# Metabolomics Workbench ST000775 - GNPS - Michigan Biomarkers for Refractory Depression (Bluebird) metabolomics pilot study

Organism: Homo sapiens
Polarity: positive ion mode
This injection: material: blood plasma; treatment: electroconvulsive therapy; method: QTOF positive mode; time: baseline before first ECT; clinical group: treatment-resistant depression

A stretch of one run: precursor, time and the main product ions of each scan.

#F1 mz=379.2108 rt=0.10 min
mz: 362.321, int: 1
mz: 361.303, int: 1
mz: 319.023, int: 1
mz: 319.005, int: 8
mz: 318.987, int: 3
mz: 280.099, int: 6
mz: 280.089, int: 3
mz: 277.023, int: 2
mz: 276.982, int: 3
mz: 276.967, int: 4
mz: 276.945, int: 3
mz: 275.008, int: 9
mz: 274.972, int: 3
mz: 260.955, int: 4
mz: 259.964, int: 1
mz: 258.959, int: 32
mz: 257.967, int: 2
mz: 257.001, int: 11
mz: 256.963, int: 23
mz: 249.082, int: 1
mz: 232.966, int: 8
mz: 217.016, int: 4
mz: 216.947, int: 1
mz: 214.989, int: 1
mz: 214.953, int: 100
mz: 198.963, int: 3
mz: 196.940, int: 10
mz: 195.034, int: 2
mz: 172.945, int: 11
mz: 162.930, int: 1
mz: 154.932, int: 8
mz: 149.024, int: 13
mz: 112.925, int: 1
mz: 100.111, int: 2
mz: 98.975, int: 3

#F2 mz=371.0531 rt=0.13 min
mz: 329.017, int: 7
mz: 328.991, int: 7
mz: 311.013, int: 12
mz: 310.918, int: 7
mz: 292.994, int: 3
mz: 268.950, int: 3
mz: 268.279, int: 10
mz: 268.255, int: 30
mz: 236.895, int: 12
mz: 232.990, int: 42
mz: 224.837, int: 9
mz: 204.977, int: 22
mz: 195.039, int: 100
mz: 184.849, int: 11
mz: 177.142, int: 8
mz: 129.052, int: 13
mz: 116.967, int: 58
mz: 111.037, int: 2
mz: 95.050, int: 6
mz: 59.083, int: 1
mz: 59.063, int: 77

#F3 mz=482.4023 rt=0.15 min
mz: 482.401, int: 100
mz: 465.406, int: 6
mz: 465.391, int: 9
mz: 465.367, int: 12
mz: 465.146, int: 3
mz: 421.980, int: 4
mz: 383.325, int: 4
mz: 300.980, int: 2
mz: 283.173, int: 54
mz: 258.000, int: 2
mz: 257.964, int: 1
mz: 256.963, int: 1
mz: 239.159, int: 2
mz: 239.145, int: 5
mz: 223.063, int: 2
mz: 195.118, int: 4
mz: 177.110, int: 8
mz: 133.100, int: 2
mz: 133.086, int: 14
mz: 89.062, int: 11
mz: 59.065, int: 2

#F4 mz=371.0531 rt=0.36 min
mz: 354.081, int: 56
mz: 337.041, int: 18
mz: 317.040, int: 100
mz: 297.237, int: 11
mz: 280.218, int: 30
mz: 271.040, int: 11
mz: 268.253, int: 70
mz: 209.876, int: 14
mz: 156.869, int: 81
mz: 154.872, int: 35
mz: 147.059, int: 4
mz: 129.047, int: 11

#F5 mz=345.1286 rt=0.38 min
mz: 328.078, int: 3
mz: 286.776, int: 1
mz: 284.977, int: 3
mz: 276.902, int: 2
mz: 270.829, int: 43
mz: 268.830, int: 17
mz: 262.979, int: 8
mz: 262.925, int: 78
mz: 262.779, int: 1
mz: 262.755, int: 10
mz: 260.931, int: 2
mz: 246.960, int: 2
mz: 246.946, int: 6
mz: 246.785, int: 21
mz: 244.951, int: 2
mz: 228.813, int: 2
mz: 212.862, int: 2
mz: 202.972, int: 3
mz: 188.825, int: 5
mz: 186.829, int: 1
mz: 180.966, int: 7
mz: 180.925, int: 2
mz: 164.989, int: 1
mz: 164.931, int: 1
mz: 152.073, int: 9
mz: 136.943, int: 3
mz: 122.965, int: 2
mz: 120.967, int: 4
mz: 114.893, int: 51
mz: 112.896, int: 100
mz: 104.993, int: 3
mz: 98.919, int: 34
mz: 96.923, int: 3
mz: 82.947, int: 1

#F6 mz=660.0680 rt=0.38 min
mz: 600.005, int: 15
mz: 562.749, int: 16
mz: 561.821, int: 17
mz: 546.953, int: 15
mz: 528.559, int: 14
mz: 526.544, int: 13
mz: 517.858, int: 14
mz: 516.665, int: 15
mz: 500.693, int: 15
mz: 486.717, int: 24
mz: 479.833, int: 22
mz: 464.775, int: 17
mz: 421.933, int: 17
mz: 402.714, int: 14
mz: 338.687, int: 14
mz: 320.712, int: 26
mz: 318.715, int: 16
mz: 316.919, int: 39
mz: 308.856, int: 13
mz: 296.871, int: 16
mz: 294.875, int: 93
mz: 292.877, int: 100
mz: 276.903, int: 34
mz: 272.827, int: 15
mz: 270.830, int: 48
mz: 268.830, int: 64
mz: 262.755, int: 32
mz: 260.764, int: 21
mz: 246.779, int: 20
mz: 244.792, int: 16
mz: 234.914, int: 27
mz: 218.943, int: 28
mz: 166.951, int: 15
mz: 136.939, int: 62
mz: 114.894, int: 58
mz: 112.896, int: 98

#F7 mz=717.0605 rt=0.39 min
mz: 618.819, int: 31
mz: 616.813, int: 29
mz: 582.688, int: 18
mz: 576.797, int: 20
mz: 552.915, int: 22
mz: 552.768, int: 15
mz: 546.794, int: 15
mz: 536.800, int: 31
mz: 534.805, int: 32
mz: 524.753, int: 15
mz: 520.850, int: 18
mz: 508.768, int: 20
mz: 474.865, int: 21
mz: 458.887, int: 16
mz: 442.737, int: 16
mz: 426.760, int: 17
mz: 332.897, int: 20
mz: 320.719, int: 22
mz: 316.919, int: 49
mz: 310.848, int: 16
mz: 300.945, int: 27
mz: 298.870, int: 16
mz: 296.870, int: 43
mz: 294.873, int: 100
mz: 292.875, int: 99
mz: 278.898, int: 32
mz: 276.904, int: 16
mz: 272.825, int: 20
mz: 270.829, int: 25
mz: 268.832, int: 33
mz: 234.916, int: 30
mz: 218.943, int: 25
mz: 166.947, int: 14
mz: 136.939, int: 49
mz: 114.893, int: 44
mz: 112.897, int: 59

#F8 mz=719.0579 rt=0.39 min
mz: 636.850, int: 10
mz: 620.887, int: 26
mz: 620.718, int: 12
mz: 562.931, int: 13
mz: 562.750, int: 5
mz: 554.856, int: 40
mz: 546.789, int: 6
mz: 538.885, int: 60
mz: 538.717, int: 11
mz: 522.910, int: 11
mz: 522.744, int: 17
mz: 480.923, int: 7
mz: 472.852, int: 12
mz: 464.949, int: 11
mz: 464.785, int: 6
mz: 456.882, int: 42
mz: 448.816, int: 9
mz: 440.907, int: 22
mz: 440.743, int: 14
mz: 424.770, int: 7
mz: 398.922, int: 8
mz: 382.949, int: 7
mz: 374.879, int: 9
mz: 332.896, int: 6
mz: 316.918, int: 25
mz: 308.845, int: 6
mz: 300.946, int: 23
mz: 294.873, int: 8
mz: 292.875, int: 100
mz: 284.806, int: 6
mz: 276.901, int: 39
mz: 268.830, int: 16
mz: 234.917, int: 12
mz: 218.943, int: 15
mz: 136.939, int: 18
mz: 112.895, int: 28

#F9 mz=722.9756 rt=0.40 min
mz: 640.686, int: 16
mz: 624.888, int: 53
mz: 624.720, int: 83
mz: 566.763, int: 16
mz: 558.854, int: 18
mz: 558.677, int: 19
mz: 550.784, int: 19
mz: 542.881, int: 22
mz: 542.703, int: 71
mz: 540.709, int: 25
mz: 526.918, int: 31
mz: 526.736, int: 66
mz: 524.745, int: 24
mz: 466.784, int: 28
mz: 460.879, int: 22
mz: 444.737, int: 54
mz: 442.744, int: 20
mz: 428.762, int: 21
mz: 362.730, int: 22
mz: 332.894, int: 26
mz: 316.920, int: 40
mz: 310.847, int: 21
mz: 308.851, int: 21
mz: 296.870, int: 39
mz: 294.872, int: 100
mz: 292.874, int: 94
mz: 288.801, int: 18
mz: 286.806, int: 18
mz: 272.828, int: 25
mz: 270.828, int: 53
mz: 268.829, int: 23
mz: 234.915, int: 30
mz: 218.945, int: 22
mz: 136.940, int: 38
mz: 114.893, int: 35
mz: 112.896, int: 37

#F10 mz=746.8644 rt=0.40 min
mz: 746.863, int: 13
mz: 664.720, int: 11
mz: 648.759, int: 44
mz: 648.724, int: 21
mz: 646.768, int: 15
mz: 582.727, int: 14
mz: 572.829, int: 15
mz: 566.755, int: 61
mz: 564.757, int: 24
mz: 550.779, int: 66
mz: 548.780, int: 22
mz: 490.819, int: 17
mz: 488.820, int: 13
mz: 474.855, int: 23
mz: 468.778, int: 55
mz: 466.784, int: 20
mz: 452.801, int: 21
mz: 450.809, int: 20
mz: 332.898, int: 14
mz: 318.917, int: 12
mz: 316.918, int: 23
mz: 312.850, int: 16
mz: 310.848, int: 32
mz: 308.847, int: 12
mz: 296.871, int: 30
mz: 294.874, int: 100
mz: 292.877, int: 67
mz: 288.803, int: 23
mz: 276.902, int: 14
mz: 272.826, int: 20
mz: 270.828, int: 38
mz: 268.832, int: 13
mz: 234.918, int: 17
mz: 136.942, int: 23
mz: 114.893, int: 23
mz: 112.897, int: 24

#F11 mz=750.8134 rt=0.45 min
mz: 750.822, int: 81
mz: 668.835, int: 6
mz: 652.837, int: 64
mz: 650.762, int: 12
mz: 594.882, int: 11
mz: 586.796, int: 10
mz: 578.937, int: 4
mz: 578.885, int: 15
mz: 570.876, int: 6
mz: 570.832, int: 65
mz: 554.862, int: 74
mz: 514.872, int: 4
mz: 496.901, int: 13
mz: 488.833, int: 26
mz: 472.866, int: 44
mz: 472.840, int: 13
mz: 456.888, int: 19
mz: 456.855, int: 7
mz: 414.900, int: 22
mz: 398.930, int: 6
mz: 398.910, int: 5
mz: 390.850, int: 14
mz: 374.887, int: 4
mz: 374.871, int: 7
mz: 332.890, int: 17
mz: 316.927, int: 11
mz: 316.911, int: 17
mz: 308.850, int: 20
mz: 300.938, int: 14
mz: 292.874, int: 100
mz: 276.908, int: 14
mz: 276.885, int: 5
mz: 234.918, int: 24
mz: 218.944, int: 18
mz: 136.940, int: 22
mz: 112.895, int: 16

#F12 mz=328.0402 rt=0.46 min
mz: 328.041, int: 100
mz: 311.184, int: 2
mz: 293.207, int: 1
mz: 275.211, int: 1
mz: 275.197, int: 1
mz: 264.081, int: 8
mz: 237.122, int: 1
mz: 230.106, int: 1
mz: 209.113, int: 1
mz: 167.086, int: 45
mz: 166.078, int: 3
mz: 165.072, int: 11
mz: 164.057, int: 1
mz: 152.063, int: 6
mz: 151.052, int: 1
